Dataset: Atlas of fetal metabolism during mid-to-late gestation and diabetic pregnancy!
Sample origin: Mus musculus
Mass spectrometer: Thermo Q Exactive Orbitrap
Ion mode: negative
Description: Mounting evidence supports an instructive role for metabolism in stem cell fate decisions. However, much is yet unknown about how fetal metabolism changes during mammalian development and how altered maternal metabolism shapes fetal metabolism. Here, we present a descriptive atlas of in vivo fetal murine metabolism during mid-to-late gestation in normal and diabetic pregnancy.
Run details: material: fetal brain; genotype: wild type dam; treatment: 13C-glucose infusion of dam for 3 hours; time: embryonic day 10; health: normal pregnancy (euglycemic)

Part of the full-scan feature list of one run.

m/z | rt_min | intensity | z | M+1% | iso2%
266.087 | 8.83 | 7.3e4 | - | - | -
260.088 | 8.83 | 7.0e4 | - | - | -
145.032 | 8.83 | 7.0e4 | - | - | -
144.994 | 8.83 | 5.8e4 | - | - | -
160.024 | 8.83 | 4.9e4 | - | - | -
144.966 | 8.83 | 4.6e4 | - | - | -
167.009 | 8.83 | 4.5e4 | - | - | -
195.968 | 8.83 | 4.3e4 | - | - | -
145.008 | 8.83 | 4.2e4 | - | - | -
123.019 | 8.83 | 2.7e4 | - | - | -
231.018 | 8.83 | 2.2e4 | - | - | -
232.021 | 8.83 | 1.9e4 | - | - | -
166.050 | 8.83 | 1.7e4 | - | - | -
193.034 | 8.88 | 2.0e5 | - | - | -
308.004 | 8.88 | 7.9e4 | - | - | -
139.992 | 8.88 | 5.5e4 | - | - | -
274.140 | 8.88 | 4.7e4 | - | - | -
219.061 | 8.88 | 4.5e4 | - | - | -
252.038 | 8.88 | 2.0e4 | - | - | -
144.029 | 8.88 | 1.4e4 | - | - | -
242.990 | 8.93 | 2.4e5 | - | - | -
433.941 | 8.93 | 2.2e5 | - | - | -
96.942 | 8.93 | 2.0e5 | - | - | -
335.965 | 8.93 | 1.8e5 | - | - | -
229.011 | 8.93 | 8.9e4 | - | - | -
236.902 | 8.93 | 8.7e4 | - | - | -
326.988 | 8.93 | 8.1e4 | - | - | -
555.863 | 8.93 | 7.7e4 | - | - | -
395.999 | 8.93 | 7.3e4 | - | - | -
182.937 | 8.93 | 7.2e4 | - | - | -
651.877 | 8.93 | 6.4e4 | - | - | -
404.052 | 8.93 | 5.2e4 | - | - | -
208.017 | 8.93 | 1.8e4 | - | - | -
205.034 | 8.93 | 1.7e4 | - | - | -
157.060 | 8.93 | 1.5e4 | - | - | -
629.895 | 8.99 | 1.9e5 | - | - | -
96.981 | 8.99 | 1.7e5 | - | - | -
194.996 | 8.99 | 1.3e5 | - | - | -
727.871 | 8.99 | 1.1e5 | - | - | -
322.044 | 8.99 | 1.0e5 | - | - | -
194.983 | 8.99 | 9.3e4 | - | - | -
182.008 | 8.99 | 9.0e4 | - | - | -
182.955 | 8.99 | 8.7e4 | - | - | -
176.998 | 8.99 | 8.4e4 | - | - | -
386.972 | 8.99 | 6.8e4 | - | - | -
78.976 | 8.99 | 5.7e4 | - | - | -
196.894 | 8.99 | 4.6e4 | - | - | -
137.939 | 8.99 | 4.2e4 | - | - | -
292.993 | 8.99 | 3.9e4 | - | - | -
489.992 | 8.99 | 3.7e4 | - | - | -
224.082 | 8.99 | 2.6e4 | - | - | -
139.006 | 8.99 | 2.0e4 | - | - | -
277.032 | 9.04 | 1.7e5 | - | - | -
496.862 | 9.04 | 1.4e5 | - | - | -
220.883 | 9.04 | 1.3e5 | - | - | -
178.939 | 9.04 | 1.2e5 | - | - | -
135.944 | 9.04 | 1.1e5 | - | - | -
117.008 | 9.04 | 9.2e4 | - | - | -
238.893 | 9.04 | 8.1e4 | - | - | -
138.018 | 9.04 | 7.4e4 | - | - | -
490.880 | 9.04 | 5.3e4 | - | - | -
73.231 | 9.04 | 5.0e4 | - | - | -
791.319 | 9.04 | 4.8e4 | - | - | -
398.826 | 9.04 | 4.4e4 | - | - | -
280.035 | 9.04 | 4.4e4 | - | - | -
880.782 | 9.04 | 4.2e4 | - | - | -
336.870 | 9.04 | 4.2e4 | - | - | -
167.001 | 9.04 | 3.9e4 | - | - | -
79.965 | 9.04 | 3.0e4 | - | - | -
538.818 | 9.04 | 2.5e4 | - | - | -
140.916 | 9.10 | 2.5e5 | - | - | -
194.874 | 9.10 | 2.0e5 | - | - | -
96.955 | 9.10 | 2.0e5 | - | - | -
194.977 | 9.10 | 1.9e5 | - | - | -
684.829 | 9.10 | 1.9e5 | - | - | -
133.029 | 9.10 | 1.4e5 | - | - | -
194.953 | 9.10 | 1.4e5 | - | - | -
308.057 | 9.10 | 1.3e5 | - | - | -
398.885 | 9.10 | 1.1e5 | - | - | -
175.024 | 9.10 | 1.1e5 | - | - | -
96.974 | 9.10 | 1.1e5 | - | - | -
122.905 | 9.10 | 1.0e5 | - | - | -
96.962 | 9.10 | 1.0e5 | - | - | -
292.869 | 9.10 | 9.6e4 | - | - | -
292.981 | 9.10 | 9.2e4 | - | - | -
133.051 | 9.10 | 9.1e4 | - | - | -
318.860 | 9.10 | 8.2e4 | - | - | -
782.806 | 9.10 | 8.2e4 | - | - | -
152.926 | 9.10 | 7.1e4 | - | - | -
194.963 | 9.10 | 6.2e4 | - | - | -
176.962 | 9.10 | 4.7e4 | - | - | -
78.966 | 9.10 | 4.5e4 | - | - | -
902.763 | 9.10 | 4.4e4 | - | - | -
300.849 | 9.10 | 4.2e4 | - | - | -
328.967 | 9.10 | 3.9e4 | - | - | -
78.939 | 9.10 | 3.9e4 | - | - | -
184.951 | 9.10 | 2.9e4 | - | - | -
298.856 | 9.10 | 2.8e4 | - | - | -
496.802 | 9.10 | 2.6e4 | - | - | -
325.183 | 9.10 | 2.2e4 | - | - | -
71.012 | 9.16 | 1.7e5 | - | - | -
706.812 | 9.16 | 1.2e5 | - | - | -
96.961 | 9.16 | 1.0e5 | - | - | -
292.788 | 9.16 | 9.6e4 | - | - | -
133.975 | 9.16 | 9.2e4 | - | - | -
134.978 | 9.16 | 8.6e4 | - | - | -
96.973 | 9.16 | 7.6e4 | - | - | -
134.010 | 9.16 | 6.6e4 | - | - | -
806.751 | 9.16 | 5.9e4 | - | - | -
195.015 | 9.16 | 5.7e4 | - | - | -
495.865 | 9.16 | 5.0e4 | - | - | -
194.960 | 9.16 | 4.9e4 | - | - | -
904.728 | 9.16 | 4.6e4 | - | - | -
708.775 | 9.16 | 3.8e4 | - | - | -
722.778 | 9.16 | 3.8e4 | - | - | -
732.720 | 9.16 | 3.7e4 | - | - | -
397.888 | 9.16 | 3.5e4 | - | - | -
135.042 | 9.16 | 3.2e4 | - | - | -
129.999 | 9.16 | 2.1e4 | - | - | -
275.021 | 9.21 | 2.5e5 | - | - | -
608.835 | 9.21 | 2.3e5 | - | - | -
259.022 | 9.21 | 2.1e5 | 1 | 28 | -
480.981 | 9.21 | 2.0e5 | 1 | 40 | 19
238.976 | 9.21 | 1.7e5 | 1 | 28 | -
118.012 | 9.21 | 1.4e5 | - | - | -
276.024 | 9.21 | 1.2e5 | - | - | -
265.042 | 9.21 | 8.3e4 | - | - | -
624.799 | 9.21 | 6.9e4 | - | - | -
804.788 | 9.21 | 5.9e4 | - | - | -
274.025 | 9.21 | 5.5e4 | - | - | -
363.019 | 9.21 | 4.9e4 | - | - | -
194.913 | 9.21 | 4.9e4 | - | - | -
543.028 | 9.21 | 4.9e4 | - | - | -
72.016 | 9.21 | 4.9e4 | - | - | -
738.983 | 9.21 | 4.7e4 | - | - | -
448.062 | 9.21 | 3.9e4 | - | - | -
359.005 | 9.21 | 3.7e4 | - | - | -
203.066 | 9.21 | 3.5e4 | - | - | -
926.711 | 9.21 | 3.3e4 | - | - | -
360.008 | 9.21 | 3.3e4 | - | - | -
330.879 | 9.21 | 3.2e4 | - | - | -
826.768 | 9.21 | 2.7e4 | - | - | -
578.957 | 9.21 | 2.7e4 | - | - | -
314.892 | 9.21 | 2.4e4 | - | - | -
367.953 | 9.26 | 1.4e5 | - | - | -
134.033 | 9.26 | 1.3e5 | - | - | -
132.993 | 9.26 | 1.3e5 | - | - | -
134.057 | 9.26 | 1.1e5 | - | - | -
632.780 | 9.26 | 1.1e5 | - | - | -
356.998 | 9.26 | 1.0e5 | 1 | 32 | -
135.061 | 9.26 | 9.9e4 | - | - | -
200.985 | 9.26 | 9.3e4 | - | - | -
135.037 | 9.26 | 9.2e4 | - | - | -
133.006 | 9.26 | 8.8e4 | - | - | -
338.988 | 9.26 | 8.6e4 | - | - | -
341.998 | 9.26 | 7.7e4 | - | - | -
262.032 | 9.26 | 7.5e4 | 1 | 27 | -
601.986 | 9.26 | 6.0e4 | - | - | -
730.756 | 9.26 | 5.3e4 | - | - | -
652.754 | 9.26 | 4.5e4 | - | - | -
72.992 | 9.26 | 4.4e4 | - | - | -
454.975 | 9.26 | 4.1e4 | - | - | -
237.980 | 9.26 | 4.0e4 | - | - | -
526.824 | 9.26 | 3.8e4 | - | - | -
115.016 | 9.26 | 3.6e4 | - | - | -
502.950 | 9.26 | 3.5e4 | - | - | -
828.733 | 9.26 | 3.5e4 | - | - | -
750.730 | 9.26 | 2.7e4 | - | - | -
250.971 | 9.26 | 2.7e4 | - | - | -
436.826 | 9.26 | 2.1e4 | - | - | -
95.004 | 9.26 | 1.7e4 | - | - | -
432.855 | 9.32 | 1.4e5 | - | - | -
190.950 | 9.32 | 1.3e5 | - | - | -
132.991 | 9.32 | 1.2e5 | - | - | -
534.803 | 9.32 | 1.0e5 | - | - | -
504.010 | 9.32 | 8.6e4 | - | - | -
412.869 | 9.32 | 7.8e4 | - | - | -
303.011 | 9.32 | 7.6e4 | - | - | -
630.817 | 9.32 | 7.4e4 | - | - | -
288.928 | 9.32 | 6.5e4 | - | - | -
532.841 | 9.32 | 5.8e4 | - | - | -
428.855 | 9.32 | 5.1e4 | - | - | -
406.033 | 9.32 | 5.0e4 | - | - | -
374.947 | 9.32 | 4.6e4 | - | - | -
198.003 | 9.32 | 4.4e4 | - | - | -
458.851 | 9.32 | 4.3e4 | - | - | -
306.021 | 9.32 | 4.0e4 | - | - | -
305.018 | 9.32 | 3.9e4 | - | - | -
728.792 | 9.32 | 3.9e4 | - | - | -
292.042 | 9.32 | 3.5e4 | - | - | -
304.014 | 9.32 | 3.4e4 | - | - | -
133.995 | 9.32 | 3.0e4 | - | - | -
232.902 | 9.32 | 3.0e4 | - | - | -
276.970 | 9.32 | 2.9e4 | - | - | -
474.811 | 9.32 | 2.7e4 | - | - | -
308.968 | 9.32 | 2.4e4 | - | - | -
189.050 | 9.37 | 1.4e5 | - | - | -
402.967 | 9.37 | 1.4e5 | - | - | -
289.032 | 9.37 | 1.3e5 | 1 | 26 | -
349.021 | 9.37 | 1.3e5 | 1 | 36 | -
